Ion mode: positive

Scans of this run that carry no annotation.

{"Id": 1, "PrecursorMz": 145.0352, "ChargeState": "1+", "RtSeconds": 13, "productMz": [84.9598,122.0192,102.9703,120.9808,121.9662,99.0441], "intensity": [100,26,26,13,10,5]}

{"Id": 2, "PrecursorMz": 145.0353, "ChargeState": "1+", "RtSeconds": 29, "productMz": [84.9599,122.0193,102.9703,120.9809,121.9662,99.0440,56.9653], "intensity": [100,29,26,13,10,3,3]}

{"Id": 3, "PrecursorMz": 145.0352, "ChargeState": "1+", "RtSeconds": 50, "productMz": [84.9598,122.0193,102.9703,120.9809,121.9662,99.0442], "intensity": [100,30,27,13,8,4]}

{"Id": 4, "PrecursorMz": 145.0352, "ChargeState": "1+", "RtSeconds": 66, "productMz": [84.9598,122.0192,102.9703,120.9809,121.9662,99.0440], "intensity": [100,29,26,13,8,3]}

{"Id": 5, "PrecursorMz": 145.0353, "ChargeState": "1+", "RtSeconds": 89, "productMz": [84.9599,122.0194,102.9704,120.9809,121.9662,56.9653,99.0442], "intensity": [100,30,26,14,8,3,3]}

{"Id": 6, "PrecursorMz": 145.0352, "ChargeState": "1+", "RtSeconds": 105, "productMz": [84.9598,122.0193,102.9703,120.9809,121.9662,99.0441,97.0077,56.9653], "intensity": [100,38,28,15,11,4,3,3]}

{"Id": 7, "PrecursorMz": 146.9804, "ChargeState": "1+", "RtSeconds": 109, "productMz": [123.9644,124.0148,88.9527,64.9276,100.1122,105.9541,86.9558,97.0073,122.0190,84.9599], "intensity": [100,28,20,14,12,10,7,6,4,4]}

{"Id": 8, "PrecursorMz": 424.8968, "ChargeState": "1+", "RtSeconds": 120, "productMz": [90.9767,220.9347,288.9212,355.2536,119.8582,146.9618,302.7427,90.9053], "intensity": [100,60,40,5,5,4,4,4]}

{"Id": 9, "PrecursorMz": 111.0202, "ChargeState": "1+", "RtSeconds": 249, "productMz": [88.0044,70.0655,97.0096,98.0072,84.0843,56.9207,106.8643,51.9856], "intensity": [100,76,68,17,16,16,15,13]}

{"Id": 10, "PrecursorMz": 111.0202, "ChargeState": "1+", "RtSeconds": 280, "productMz": [70.0655,88.0043,97.0097,69.0451], "intensity": [100,97,62,16]}

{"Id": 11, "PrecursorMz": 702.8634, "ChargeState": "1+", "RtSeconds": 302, "productMz": [226.9516,158.9639,90.9766,196.2484,201.9950,139.9433,70.8959], "intensity": [100,63,42,6,6,5,4]}

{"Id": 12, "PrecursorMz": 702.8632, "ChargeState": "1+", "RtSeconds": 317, "productMz": [226.9516,158.9644,90.9767,362.9252,437.1449,586.7159], "intensity": [100,57,52,8,6,5]}

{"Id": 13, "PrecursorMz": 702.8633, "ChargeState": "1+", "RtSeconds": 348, "productMz": [226.9517,158.9642,90.9766,362.9270,294.9381], "intensity": [100,57,56,14,5]}

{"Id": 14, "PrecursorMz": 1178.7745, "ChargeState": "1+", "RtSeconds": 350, "productMz": [226.9517,158.9644,90.9766,362.9262,660.9177,430.9149,115.8623], "intensity": [100,39,30,10,5,5,4]}

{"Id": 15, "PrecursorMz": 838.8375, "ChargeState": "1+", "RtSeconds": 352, "productMz": [226.9516,158.9643,90.9766,362.9264,430.9140,294.9397], "intensity": [100,57,46,21,8,3]}

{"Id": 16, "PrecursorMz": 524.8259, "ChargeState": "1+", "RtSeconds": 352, "productMz": [184.8889,252.8764,320.8640,252.9001,388.8519,253.8781,177.1315,144.0402], "intensity": [100,77,45,6,5,4,4,3]}

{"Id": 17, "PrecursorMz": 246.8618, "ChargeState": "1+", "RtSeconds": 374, "productMz": [124.0871,176.9719,194.9825,208.8822,226.8925,62.0564,238.0845,84.9600,74.0564], "intensity": [100,22,7,7,7,5,4,4,4]}

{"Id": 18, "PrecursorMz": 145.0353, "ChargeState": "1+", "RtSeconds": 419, "productMz": [84.9598,122.0192,102.9703,121.9661,120.9808,62.9295,56.9652,99.0441], "intensity": [100,26,26,24,13,4,3,3]}

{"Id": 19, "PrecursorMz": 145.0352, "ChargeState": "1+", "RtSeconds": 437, "productMz": [84.9598,122.0193,102.9703,121.9662,120.9809,99.0441], "intensity": [100,31,24,18,13,3]}

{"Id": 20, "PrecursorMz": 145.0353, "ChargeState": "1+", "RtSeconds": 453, "productMz": [84.9598,122.0193,102.9703,121.9662,120.9809,56.9653,99.0440], "intensity": [100,31,24,14,12,3,3]}

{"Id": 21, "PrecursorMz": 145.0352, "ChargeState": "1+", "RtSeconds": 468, "productMz": [84.9598,122.0193,102.9703,120.9809,121.9661,99.0442,56.9653], "intensity": [100,30,25,12,12,3,3]}

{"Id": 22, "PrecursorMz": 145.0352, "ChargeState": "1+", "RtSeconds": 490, "productMz": [84.9598,122.0192,102.9703,120.9808,121.9661,99.0440,56.9652], "intensity": [100,31,27,13,9,3,3]}

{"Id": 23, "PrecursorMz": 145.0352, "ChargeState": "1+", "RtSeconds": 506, "productMz": [84.9598,122.0192,102.9703,120.9808,121.9662,56.9652], "intensity": [100,33,27,13,9,4]}

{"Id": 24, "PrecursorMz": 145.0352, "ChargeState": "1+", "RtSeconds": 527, "productMz": [84.9598,122.0193,102.9703,120.9808,121.9662,56.9653], "intensity": [100,31,26,13,9,3]}

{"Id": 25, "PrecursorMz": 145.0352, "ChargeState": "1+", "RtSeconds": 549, "productMz": [84.9598,122.0192,102.9702,120.9808,121.9662,99.0440,56.9653], "intensity": [100,29,25,12,7,3,3]}
